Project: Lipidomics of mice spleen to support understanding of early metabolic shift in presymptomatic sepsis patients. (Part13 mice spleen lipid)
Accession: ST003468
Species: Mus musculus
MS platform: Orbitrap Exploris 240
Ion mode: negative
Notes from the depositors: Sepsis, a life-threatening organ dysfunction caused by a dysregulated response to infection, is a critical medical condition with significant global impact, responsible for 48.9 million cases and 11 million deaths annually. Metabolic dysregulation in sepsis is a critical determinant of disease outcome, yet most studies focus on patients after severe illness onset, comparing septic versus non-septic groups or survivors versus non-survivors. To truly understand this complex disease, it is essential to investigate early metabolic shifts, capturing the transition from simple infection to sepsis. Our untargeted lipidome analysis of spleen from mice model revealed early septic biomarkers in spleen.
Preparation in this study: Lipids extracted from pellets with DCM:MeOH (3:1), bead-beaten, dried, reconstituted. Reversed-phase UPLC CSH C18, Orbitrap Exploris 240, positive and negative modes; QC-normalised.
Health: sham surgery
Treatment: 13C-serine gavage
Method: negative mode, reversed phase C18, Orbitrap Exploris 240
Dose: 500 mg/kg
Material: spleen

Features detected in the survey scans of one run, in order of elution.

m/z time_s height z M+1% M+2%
242.943 808 5.4e5 - - -
1097.207 808 1.7e5 - - -
514.893 808 1.4e5 - - -
261.892 809 1.9e5 - - -
215.868 809 1.9e5 - - -
576.864 809 1.2e5 - - -
239.949 809 1.2e5 - - -
229.874 809 1.0e5 - - -
1024.176 809 8.3e5 - - -
1153.187 809 8.2e5 - - -
1151.190 809 6.3e5 - - -
231.932 809 5.2e5 - - -
1206.100 809 4.1e5 1 77 -
221.842 809 3.7e5 - - -
221.025 809 3.2e5 - - -
1126.176 809 2.9e5 1 97 -
1204.099 809 2.7e5 1 84 -
1057.091 809 2.6e5 1 66 -
1125.175 809 2.3e5 - - -
226.966 809 2.0e5 - - -
1242.073 809 2.0e5 - - -
1041.194 809 1.7e5 - - -
1117.138 809 1.6e5 - - -
263.889 809 1.5e5 - - -
1124.092 809 1.5e5 - - -
1183.203 809 1.4e5 - - -
1152.067 809 1.2e5 - - -
1037.196 810 5.9e5 1 79 88
972.187 810 4.2e5 - - -
1101.172 810 2.8e5 1 65 51
1215.139 810 2.7e5 1 100 81
702.544 810 2.5e5 - - -
1055.092 810 1.9e5 1 103 -
205.988 811 1.2e5 - - -
868.643 811 3.0e5 - - -
894.659 811 1.9e5 - - -
1239.171 811 1.8e5 - - -
1032.091 812 6.4e5 1 77 66
745.137 812 6.2e5 - - -
1030.098 812 4.9e5 1 79 -
964.212 812 4.0e5 - - -
833.189 812 3.2e5 - - -
834.189 812 3.1e5 - - -
848.577 812 2.3e5 - - -
1051.152 812 2.2e5 - - -
446.905 812 2.0e5 - - -
1267.228 812 1.8e5 - - -
1265.229 812 1.4e5 - - -
747.135 812 1.1e5 - - -
248.960 813 2.6e5 - - -
316.948 813 1.8e5 - - -
1278.104 813 1.5e5 1 124 -
294.953 813 9.8e4 - - -
1109.123 813 4.5e5 - - -
310.931 813 3.2e5 - - -
814.640 813 2.0e5 - - -
582.881 813 1.5e5 - - -
1128.174 814 7.0e5 1 101 110
1156.186 814 2.8e5 1 88 -
872.683 814 2.1e5 - - -
1154.187 815 6.3e5 - - -
922.150 815 3.7e5 1 67 -
949.164 815 3.0e5 1 81 -
754.575 815 2.3e5 - - -
921.150 815 3.2e5 - - -
822.600 816 6.4e5 1 52 -
804.590 816 5.3e5 1 57 -
1203.284 816 5.2e5 - - -
874.664 816 4.5e5 1 47 -
1071.167 816 4.2e5 1 78 99
201.071 816 4.1e5 - - -
1277.203 816 3.8e5 - - -
941.635 816 3.3e5 - - -
936.111 816 3.0e5 - - -
983.616 816 2.5e5 - - -
1002.598 816 2.3e5 1 78 -
1221.185 816 1.9e5 - - -
877.214 817 6.7e5 1 58 -
1016.724 817 6.3e5 - - -
1061.636 817 5.7e5 1 35 -
915.632 817 5.3e5 1 63 -
1055.620 817 4.6e5 1 58 -
1123.608 817 4.0e5 - - -
942.648 817 3.8e5 - - -
1326.190 817 3.0e5 - - -
909.637 817 2.9e5 - - -
1222.183 817 2.4e5 - - -
987.633 817 6.8e5 1 60 -
203.074 817 4.5e5 - - -
299.044 817 4.0e5 - - -
1286.280 817 3.9e5 - - -
227.496 817 3.5e5 - - -
1129.623 817 1.8e5 - - -
935.111 818 2.4e5 - - -
1252.149 818 7.6e5 1 114 -
861.184 818 6.9e5 1 67 -
968.636 818 3.3e5 - - -
860.638 818 3.1e5 1 82 -
639.127 818 2.8e5 - - -
595.121 818 2.8e5 - - -
1325.193 818 2.8e5 - - -
967.634 818 2.7e5 - - -
1021.220 819 8.3e5 1 49 34
1151.188 819 5.9e5 - - -
1097.202 819 5.3e5 1 99 -
249.978 819 5.0e5 - - -
969.226 819 3.0e5 - - -
491.359 819 2.6e5 - - -
1010.130 819 2.5e5 - - -
1009.130 819 2.2e5 - - -
937.109 819 1.6e5 - - -
1152.189 820 7.0e5 - - -
1099.195 820 6.6e5 1 79 61
730.575 820 3.8e5 1 59 -
657.512 820 3.0e5 - - -
971.222 820 1.4e5 - - -
1161.225 820 7.9e5 1 82 -
1159.238 820 3.8e5 - - -
730.338 820 3.0e5 - - -
729.473 820 2.5e5 1 44 -
738.370 820 2.3e5 1 60 78
256.955 820 2.3e5 - - -
297.153 820 2.0e5 - - -
1214.157 820 1.5e5 1 94 -
732.337 820 1.1e5 - - -
1223.184 820 9.9e4 - - -
1160.238 821 4.8e5 - - -
1289.174 821 3.1e5 - - -
728.340 821 2.6e5 - - -
1227.222 821 1.8e5 - - -
1240.169 821 1.2e5 1 67 -
271.921 821 9.8e4 - - -
1278.098 822 5.9e5 1 104 81
1277.095 822 3.7e5 - - -
210.950 822 1.8e5 - - -
1292.172 822 1.8e5 - - -
1282.095 822 1.7e5 1 57 -
221.842 822 1.7e5 - - -
886.654 822 1.6e5 1 55 -
1212.154 822 1.1e5 - - -
780.591 822 4.9e5 1 48 16
219.845 822 2.4e5 - - -
607.328 822 1.2e5 - - -
848.577 822 1.2e5 - - -
806.605 823 1.3e5 1 58 -
936.669 824 1.3e5 - - -
1215.161 824 1.1e5 - - -
804.373 824 1.0e5 - - -
1076.117 824 7.0e5 1 77 63
1065.222 824 5.1e5 1 100 90
1074.117 824 4.8e5 1 89 -
1084.148 824 3.2e5 - - -
1207.057 824 2.1e5 1 52 26
1066.089 824 2.1e5 1 64 66
769.622 824 1.6e5 1 60 -
1064.088 824 1.4e5 - - -
1205.060 824 1.3e5 1 103 -
1297.109 824 1.3e5 - - -
1441.075 824 1.0e5 - - -
1050.150 826 3.7e5 1 94 84
1032.091 826 2.8e5 1 67 53
715.573 826 1.6e5 - - -
997.123 826 1.2e5 - - -
1250.114 826 1.1e5 - - -
1040.122 826 7.1e5 1 75 107
964.211 826 3.7e5 - - -
977.231 826 3.7e5 1 92 80
521.082 826 3.3e5 1 40 27
1030.092 826 2.4e5 1 94 -
861.183 826 2.4e5 1 83 96
661.110 826 2.2e5 1 62 -
1193.098 826 1.9e5 1 68 -
1191.098 826 1.6e5 1 75 -
1073.168 826 1.5e5 - - -
232.915 826 1.1e5 - - -
1216.130 826 1.1e5 - - -
1206.093 826 1.0e5 - - -
833.189 826 9.9e4 - - -
1154.190 827 6.1e5 - - -
1156.188 827 3.7e5 - - -
1390.003 827 3.2e5 1 92 -
1393.000 827 2.0e5 1 49 -
1388.004 827 1.8e5 1 123 -
879.123 828 1.7e5 - - -
756.590 828 1.5e5 - - -
1174.109 828 1.4e5 1 78 -
1103.204 828 1.3e5 - - -
949.163 828 5.1e5 1 91 80
207.837 828 1.9e5 - - -
1176.103 828 1.7e5 1 75 -
1077.188 828 1.6e5 1 65 -
205.840 828 1.6e5 - - -
1075.189 828 1.3e5 1 104 -
215.868 828 1.3e5 - - -
225.897 828 1.2e5 - - -
1324.107 829 1.4e5 1 113 83
1090.124 829 1.3e5 - - -
263.889 829 1.1e5 - - -
1330.033 829 1.0e5 - - -
664.588 830 6.5e5 1 52 22
